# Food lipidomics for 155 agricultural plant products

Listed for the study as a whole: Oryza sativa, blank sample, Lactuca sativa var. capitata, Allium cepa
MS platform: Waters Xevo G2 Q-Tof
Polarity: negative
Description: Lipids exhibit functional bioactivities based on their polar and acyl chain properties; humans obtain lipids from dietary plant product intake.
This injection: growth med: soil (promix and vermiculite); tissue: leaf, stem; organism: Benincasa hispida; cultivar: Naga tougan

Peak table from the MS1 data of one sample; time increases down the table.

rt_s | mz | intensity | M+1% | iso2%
329 | 669.4518 | 7.2e2 | - | -
329 | 1003.7236 | 4.7e2 | - | -
329 | 320.7157 | 4.6e2 | - | -
329 | 829.5886 | 3.5e2 | 67 | -
329 | 1052.5111 | 1.9e2 | - | -
330 | 952.5339 | 7.7e2 | - | -
330 | 867.6379 | 5.7e2 | - | -
330 | 159.9815 | 2.9e2 | - | -
330 | 130.0408 | 2.9e2 | - | -
330 | 1050.7313 | 6.6e2 | 46 | 18
330 | 719.4586 | 3.8e2 | - | -
330 | 884.6412 | 3.8e2 | - | -
330 | 134.8957 | 2.7e2 | - | -
330 | 970.5320 | 2.6e2 | - | -
330 | 123.0555 | 2.4e2 | - | -
330 | 996.5698 | 7.7e2 | 98 | -
330 | 954.6479 | 4.6e2 | - | -
330 | 1017.6715 | 4.4e2 | - | -
330 | 622.4718 | 3.3e2 | - | -
330 | 667.6064 | 3.1e2 | - | -
330 | 691.4418 | 3.0e2 | - | -
330 | 1000.7244 | 2.8e2 | - | -
331 | 920.6846 | 6.7e2 | - | -
331 | 867.6218 | 4.5e2 | - | -
331 | 955.6646 | 3.6e2 | - | -
331 | 998.5663 | 6.4e2 | - | -
331 | 1002.7261 | 4.9e2 | - | -
331 | 844.6155 | 3.9e2 | - | -
331 | 866.5951 | 3.4e2 | - | -
331 | 966.5697 | 2.6e2 | - | -
331 | 989.5000 | 2.3e2 | - | -
332 | 1016.6831 | 7.2e2 | - | -
332 | 1598.1944 | 4.3e2 | - | -
332 | 872.6193 | 3.5e2 | - | -
333 | 1008.5410 | 4.0e2 | - | -
333 | 219.8501 | 2.4e2 | - | -
334 | 1055.5391 | 6.5e2 | - | -
334 | 1013.5658 | 6.3e2 | - | -
334 | 1021.5664 | 5.3e2 | - | -
334 | 1003.5520 | 5.1e2 | - | -
334 | 961.5379 | 3.6e2 | - | -
334 | 994.5536 | 2.9e2 | - | -
334 | 142.8860 | 2.4e2 | - | -
335 | 953.5186 | 5.6e2 | - | -
335 | 962.5520 | 3.9e2 | - | -
335 | 1031.5635 | 3.6e2 | - | -
336 | 1006.5417 | 5.9e2 | 80 | -
336 | 221.8408 | 4.7e2 | - | -
336 | 982.5375 | 3.6e2 | 61 | -
336 | 1006.7185 | 2.9e2 | - | -
337 | 1022.5119 | 2.7e2 | - | -
337 | 715.6250 | 2.0e2 | - | -
338 | 195.8103 | 6.8e2 | - | -
338 | 989.5068 | 5.9e2 | - | -
338 | 199.8083 | 4.2e2 | - | -
338 | 485.2924 | 3.9e2 | - | -
338 | 969.5255 | 2.4e2 | - | -
338 | 899.6521 | 5.7e2 | - | -
339 | 637.5958 | 6.1e2 | - | -
341 | 874.6266 | 4.2e2 | - | -
341 | 802.5667 | 3.2e2 | - | -
343 | 756.6429 | 4.9e2 | - | -
343 | 816.5271 | 4.2e2 | - | -
343 | 134.8953 | 3.2e2 | - | -
343 | 817.5430 | 2.8e2 | - | -
343 | 137.0068 | 2.3e2 | - | -
343 | 861.4791 | 2.2e2 | - | -
343 | 144.9261 | 2.1e2 | - | -
343 | 148.0512 | 2.0e2 | - | -
344 | 1027.7544 | 4.6e2 | - | -
346 | 1051.7511 | 5.1e2 | - | -
346 | 886.6650 | 2.9e2 | - | -
347 | 869.6463 | 7.6e2 | - | -
347 | 1031.7127 | 5.6e2 | - | -
347 | 142.8792 | 2.0e2 | - | -
348 | 671.4620 | 3.6e2 | - | -
348 | 1052.7370 | 2.0e2 | 90 | -
348 | 984.7108 | 3.8e2 | - | -
348 | 910.6963 | 2.2e2 | - | -
349 | 827.6316 | 3.2e2 | - | -
349 | 187.9395 | 2.4e2 | - | -
350 | 981.7107 | 7.5e2 | - | -
350 | 671.4714 | 6.4e2 | - | -
350 | 898.6452 | 3.4e2 | - | -
350 | 887.6300 | 2.5e2 | - | -
350 | 886.6473 | 2.3e2 | - | -
350 | 127.0493 | 2.2e2 | - | -
350 | 106.0414 | 2.8e2 | - | -
350 | 150.0661 | 2.3e2 | - | -
350 | 910.5952 | 2.7e2 | - | -
350 | 121.0401 | 2.3e2 | - | -
350 | 1194.7600 | 2.2e2 | - | -
351 | 157.0513 | 2.2e2 | - | -
351 | 299.2050 | 4.7e2 | - | -
351 | 1002.7427 | 3.2e2 | - | -
351 | 137.0089 | 2.0e2 | - | -
351 | 1093.7568 | 2.8e2 | 45 | -
351 | 101.9338 | 2.6e2 | - | -
351 | 830.6107 | 2.0e2 | - | -
351 | 801.6240 | 5.0e2 | - | -
352 | 1193.7198 | 3.9e2 | 107 | 44
352 | 798.6056 | 3.4e2 | - | -
352 | 847.6268 | 3.4e2 | - | -
352 | 841.5836 | 2.6e2 | - | -
352 | 219.8414 | 2.5e2 | - | -
352 | 197.8099 | 7.4e2 | - | -
352 | 1131.6913 | 6.2e2 | 75 | -
352 | 1098.7488 | 4.7e2 | - | -
352 | 768.6560 | 4.4e2 | - | -
352 | 1118.7530 | 3.7e2 | - | -
352 | 124.0537 | 3.0e2 | - | -
352 | 752.6510 | 2.3e2 | - | -
352 | 845.6359 | 2.0e2 | - | -
353 | 896.6515 | 5.4e2 | - | -
353 | 485.2820 | 3.4e2 | - | -
353 | 715.6279 | 2.8e2 | - | -
353 | 916.6725 | 2.6e2 | - | -
353 | 781.6101 | 5.8e2 | - | -
353 | 952.7471 | 4.4e2 | - | -
353 | 848.6240 | 2.8e2 | 75 | -
353 | 423.4280 | 2.2e2 | - | -
353 | 130.0415 | 2.4e2 | - | -
353 | 859.6600 | 6.5e2 | - | -
353 | 142.8869 | 2.5e2 | - | -
353 | 951.5329 | 2.2e2 | - | -
354 | 869.6183 | 5.8e2 | - | -
354 | 136.0530 | 2.9e2 | - | -
354 | 670.4428 | 2.5e2 | - | -
354 | 897.6411 | 2.4e2 | - | -
354 | 819.5490 | 2.3e2 | - | -
354 | 742.6639 | 3.5e2 | - | -
354 | 918.6968 | 3.4e2 | - | -
354 | 912.6976 | 3.0e2 | - | -
354 | 954.5485 | 2.0e2 | - | -
354 | 889.6962 | 2.0e2 | - | -
354 | 802.5770 | 4.1e2 | - | -
354 | 187.9453 | 2.8e2 | - | -
354 | 840.5837 | 4.5e2 | - | -
354 | 891.6911 | 3.6e2 | - | -
354 | 895.6801 | 3.0e2 | - | -
354 | 123.0565 | 2.1e2 | - | -
355 | 800.5534 | 3.1e2 | - | -
355 | 101.9367 | 2.4e2 | - | -
355 | 749.6518 | 5.7e2 | - | -
355 | 916.7045 | 3.6e2 | 71 | -
355 | 852.6977 | 3.5e2 | - | -
355 | 159.9796 | 3.1e2 | - | -
355 | 1031.7517 | 2.2e2 | - | -
355 | 199.8063 | 3.3e2 | - | -
355 | 768.6457 | 2.8e2 | - | -
355 | 902.6616 | 2.7e2 | - | -
356 | 748.6579 | 4.1e2 | - | -
356 | 137.0112 | 2.4e2 | - | -
356 | 713.6381 | 2.4e2 | - | -
357 | 792.6034 | 4.8e2 | - | -
357 | 872.6433 | 3.3e2 | - | -
357 | 1095.7315 | 2.7e2 | - | -
357 | 763.5796 | 2.4e2 | - | -
358 | 762.5919 | 5.0e2 | - | -
358 | 843.6054 | 4.6e2 | - | -
358 | 320.7216 | 2.2e2 | - | -
358 | 901.6628 | 7.0e2 | - | -
358 | 793.6279 | 3.1e2 | - | -
358 | 219.8491 | 2.6e2 | - | -
358 | 137.0326 | 2.2e2 | - | -
359 | 742.6671 | 3.8e2 | - | -
359 | 134.8930 | 3.3e2 | - | -
359 | 782.6349 | 3.3e2 | - | -
359 | 978.7476 | 3.0e2 | - | -
360 | 948.7272 | 4.1e2 | - | -
360 | 801.5598 | 2.2e2 | - | -
360 | 763.6081 | 2.2e2 | - | -
360 | 1090.7524 | 4.4e2 | 82 | -
360 | 920.7035 | 6.1e2 | 52 | -
360 | 587.5053 | 5.3e2 | - | -
360 | 947.7356 | 4.4e2 | - | -
360 | 693.4568 | 4.1e2 | - | -
361 | 322.7146 | 4.1e2 | - | -
361 | 670.4573 | 2.6e2 | - | -
361 | 672.4820 | 2.4e2 | - | -
361 | 911.6078 | 4.7e2 | 71 | -
361 | 890.6360 | 3.6e2 | - | -
361 | 843.5955 | 1.9e2 | - | -
362 | 871.6383 | 5.4e2 | - | -
362 | 521.5042 | 4.0e2 | - | -
362 | 896.6452 | 3.8e2 | - | -
362 | 848.6262 | 3.4e2 | - | -
362 | 939.5465 | 2.8e2 | - | -
363 | 889.6371 | 6.9e2 | - | -
363 | 924.6041 | 6.4e2 | - | -
363 | 695.4694 | 3.8e2 | - | -
363 | 886.6049 | 3.8e2 | - | -
363 | 144.8804 | 2.4e2 | - | -
363 | 802.5602 | 2.4e2 | - | -
363 | 1007.7501 | 3.3e2 | 63 | -
364 | 437.4398 | 7.6e2 | - | -
364 | 894.6227 | 5.8e2 | - | -
364 | 884.5953 | 3.4e2 | - | -
364 | 780.6180 | 2.7e2 | - | -
364 | 692.4412 | 2.1e2 | - | -
364 | 901.7242 | 1.9e2 | - | -
365 | 954.5284 | 3.2e2 | - | -
365 | 898.6474 | 2.1e2 | - | -
365 | 195.8126 | 7.3e2 | - | -
365 | 142.8809 | 3.1e2 | - | -
365 | 670.4632 | 3.0e2 | - | -
366 | 957.7234 | 3.8e2 | - | -
367 | 703.6215 | 5.7e2 | - | -
367 | 666.6443 | 3.6e2 | - | -
367 | 1440.9300 | 3.4e2 | - | -
367 | 219.8461 | 3.2e2 | - | -
367 | 134.0363 | 2.1e2 | - | -
368 | 1081.7572 | 6.5e2 | - | -
368 | 199.8062 | 4.4e2 | - | -
368 | 872.6477 | 3.3e2 | - | -
368 | 1071.7325 | 2.1e2 | - | -
368 | 1057.7736 | 2.0e2 | - | -
369 | 937.5443 | 6.3e2 | - | -
369 | 1054.7675 | 3.7e2 | - | -
370 | 937.5550 | 4.5e2 | - | -
370 | 766.6235 | 3.1e2 | - | -
370 | 848.6804 | 2.5e2 | - | -
371 | 876.6588 | 6.9e2 | - | -
371 | 144.8841 | 4.2e2 | - | -
371 | 1058.7718 | 3.2e2 | - | -
371 | 850.6521 | 6.5e2 | - | -
371 | 793.6680 | 4.4e2 | - | -
371 | 1440.9063 | 3.2e2 | - | -
371 | 796.6669 | 3.0e2 | - | -
371 | 912.7107 | 2.2e2 | - | -
373 | 792.6929 | 6.3e2 | - | -
373 | 822.6538 | 5.4e2 | - | -
373 | 784.6640 | 4.0e2 | - | -
373 | 741.6489 | 2.8e2 | - | -
374 | 748.6325 | 4.5e2 | - | -
374 | 762.6002 | 4.1e2 | 45 | -
374 | 939.5288 | 3.3e2 | - | -
374 | 872.6348 | 2.2e2 | - | -
374 | 299.2017 | 4.5e2 | - | -
374 | 588.5068 | 4.0e2 | 51 | -
374 | 794.6667 | 3.4e2 | - | -
375 | 944.7500 | 6.6e2 | 65 | -
375 | 807.6077 | 2.6e2 | - | -
375 | 148.0489 | 2.4e2 | - | -
375 | 878.6501 | 2.3e2 | - | -
375 | 693.4584 | 4.1e2 | - | -
375 | 898.6756 | 3.7e2 | - | -
375 | 123.0562 | 3.5e2 | - | -
375 | 1009.7450 | 2.6e2 | - | -
375 | 320.7173 | 2.0e2 | - | -
375 | 670.4557 | 5.2e2 | - | -
375 | 669.4590 | 7.3e2 | - | -
375 | 825.6443 | 3.4e2 | - | -
375 | 842.6797 | 2.8e2 | - | -
375 | 1441.9115 | 2.3e2 | - | -
376 | 134.8964 | 3.9e2 | - | -
376 | 827.6446 | 3.9e2 | - | -
376 | 983.7548 | 2.0e2 | - | -
376 | 587.5116 | 5.7e2 | - | -
376 | 875.6643 | 4.1e2 | - | -
376 | 749.6237 | 3.8e2 | - | -
376 | 144.8817 | 3.6e2 | - | -
376 | 148.0536 | 2.9e2 | - | -
376 | 915.6592 | 2.7e2 | - | -
376 | 952.5410 | 4.0e2 | - | -
376 | 951.6244 | 2.1e2 | - | -
376 | 899.6886 | 2.0e2 | - | -
376 | 959.7235 | 7.4e2 | - | -
376 | 887.6956 | 6.4e2 | - | -
376 | 937.6513 | 3.8e2 | - | -
376 | 121.0400 | 2.6e2 | - | -
376 | 134.0399 | 2.2e2 | - | -
377 | 938.5365 | 5.5e2 | - | -
377 | 142.8853 | 4.5e2 | - | -
377 | 875.6537 | 4.7e2 | - | -
377 | 877.6721 | 3.7e2 | - | -
377 | 898.6577 | 2.6e2 | - | -
377 | 950.5981 | 2.4e2 | - | -
377 | 200.8586 | 2.1e2 | - | -
377 | 514.5030 | 2.1e2 | - | -
377 | 142.8794 | 3.4e2 | - | -
377 | 903.6712 | 3.3e2 | - | -
377 | 914.6862 | 2.6e2 | - | -
378 | 842.6587 | 5.9e2 | - | -
378 | 123.0574 | 2.0e2 | - | -
378 | 144.8862 | 3.7e2 | - | -
378 | 120.0572 | 2.6e2 | - | -
379 | 322.7163 | 3.8e2 | - | -
379 | 1439.8993 | 3.1e2 | - | -
379 | 672.4778 | 2.8e2 | - | -
379 | 952.5774 | 2.1e2 | - | -
380 | 827.6352 | 3.4e2 | - | -
380 | 1059.7685 | 4.9e2 | 32 | -
380 | 694.4635 | 4.3e2 | - | -
380 | 903.9108 | 3.3e2 | - | -
381 | 219.8512 | 4.5e2 | - | -
381 | 694.6426 | 2.3e2 | - | -
381 | 829.6693 | 4.1e2 | - | -
381 | 1074.7612 | 3.1e2 | - | -
381 | 711.6753 | 2.1e2 | - | -
382 | 180.8413 | 6.6e2 | - | -
382 | 320.7190 | 2.8e2 | - | -
383 | 691.4373 | 4.8e2 | - | -
383 | 524.5053 | 4.4e2 | - | -
383 | 159.9825 | 2.7e2 | - | -
383 | 757.6730 | 6.7e2 | - | -
383 | 774.6704 | 4.6e2 | - | -
384 | 669.4506 | 7.7e2 | - | -
384 | 747.6503 | 7.2e2 | - | -
384 | 937.5472 | 5.2e2 | - | -
384 | 885.6725 | 4.9e2 | 53 | -
384 | 299.2073 | 4.1e2 | - | -
384 | 106.0416 | 4.0e2 | - | -
384 | 800.5432 | 2.2e2 | - | -
384 | 693.4511 | 7.4e2 | - | -
384 | 802.5624 | 2.6e2 | - | -
384 | 1069.7479 | 2.2e2 | - | -
384 | 882.6479 | 2.0e2 | - | -
384 | 1055.7700 | 6.9e2 | - | -
384 | 726.6516 | 3.6e2 | - | -
384 | 101.9369 | 2.4e2 | - | -
384 | 121.0421 | 2.3e2 | - | -
384 | 728.6260 | 6.5e2 | - | -
384 | 142.8830 | 3.0e2 | - | -
384 | 1463.9178 | 2.4e2 | - | -
385 | 729.6439 | 3.9e2 | - | -
385 | 300.2066 | 2.6e2 | - | -
385 | 938.5377 | 6.2e2 | 48 | -
385 | 523.5119 | 6.0e2 | - | -
385 | 219.8450 | 3.9e2 | - | -
385 | 691.4471 | 3.0e2 | - | -
385 | 730.6314 | 4.0e2 | - | -
386 | 882.6650 | 7.0e2 | 58 | -
386 | 1084.7691 | 5.3e2 | - | -
386 | 800.5588 | 4.1e2 | - | -
386 | 101.9332 | 4.0e2 | - | -
386 | 142.8871 | 3.6e2 | - | -
386 | 1090.7261 | 2.7e2 | - | -
386 | 697.4780 | 2.3e2 | - | -
386 | 939.5569 | 2.3e2 | - | -
386 | 1464.9229 | 2.0e2 | - | -
386 | 1068.7639 | 4.2e2 | 60 | -
386 | 760.6502 | 3.3e2 | - | -
386 | 885.6784 | 3.0e2 | - | -
386 | 952.5460 | 2.2e2 | - | -
386 | 159.9756 | 2.9e2 | - | -
386 | 758.6488 | 7.6e2 | - | -
386 | 136.0487 | 2.4e2 | - | -
386 | 764.6075 | 2.0e2 | - | -
387 | 854.6293 | 4.1e2 | - | -
387 | 673.4794 | 2.3e2 | - | -
387 | 756.6626 | 7.5e2 | - | -
387 | 1085.7756 | 2.6e2 | - | -
387 | 121.0398 | 2.1e2 | - | -
387 | 1083.7793 | 6.5e2 | - | -
387 | 123.0580 | 3.7e2 | - | -
387 | 722.6726 | 3.1e2 | - | -
387 | 898.6707 | 2.9e2 | - | -
388 | 760.6403 | 6.9e2 | - | -
388 | 693.4491 | 6.0e2 | - | -
388 | 199.8078 | 5.7e2 | - | -
388 | 853.6484 | 4.9e2 | - | -
388 | 1103.7340 | 4.3e2 | 23 | -
388 | 320.7208 | 4.1e2 | - | -
388 | 740.6673 | 3.4e2 | - | -
388 | 790.6221 | 2.9e2 | - | -
388 | 299.2021 | 3.5e2 | - | -
388 | 826.6511 | 3.2e2 | - | -
388 | 451.4475 | 3.2e2 | - | -
388 | 1011.7868 | 2.8e2 | 91 | -
388 | 951.5343 | 3.2e2 | - | -
388 | 1084.7898 | 2.1e2 | - | -
389 | 939.5545 | 2.6e2 | - | -
389 | 937.5349 | 6.4e2 | - | -
389 | 952.5243 | 3.1e2 | - | -
389 | 106.0391 | 2.2e2 | - | -
389 | 887.7004 | 2.0e2 | - | -
389 | 695.4697 | 4.7e2 | - | -
389 | 873.6919 | 3.4e2 | - | -
389 | 148.0529 | 2.4e2 | - | -
389 | 322.7197 | 2.4e2 | - | -
390 | 693.4558 | 6.3e2 | - | -
390 | 107.0282 | 2.1e2 | - | -
390 | 882.6450 | 6.1e2 | - | -
390 | 1031.7706 | 3.2e2 | - | -
390 | 758.6556 | 2.2e2 | - | -
390 | 180.8425 | 7.6e2 | - | -
390 | 691.4382 | 6.3e2 | - | -
390 | 868.6292 | 5.4e2 | - | -
390 | 1444.9555 | 3.5e2 | - | -
390 | 106.0432 | 3.2e2 | - | -
390 | 867.6749 | 6.7e2 | - | -
390 | 886.6841 | 4.9e2 | - | -
390 | 912.6281 | 2.9e2 | - | -
390 | 187.9422 | 1.9e2 | - | -
391 | 985.7450 | 5.9e2 | - | -
391 | 199.8021 | 4.1e2 | - | -
391 | 322.7149 | 3.2e2 | - | -
391 | 124.0536 | 3.7e2 | - | -
391 | 846.7073 | 3.4e2 | - | -
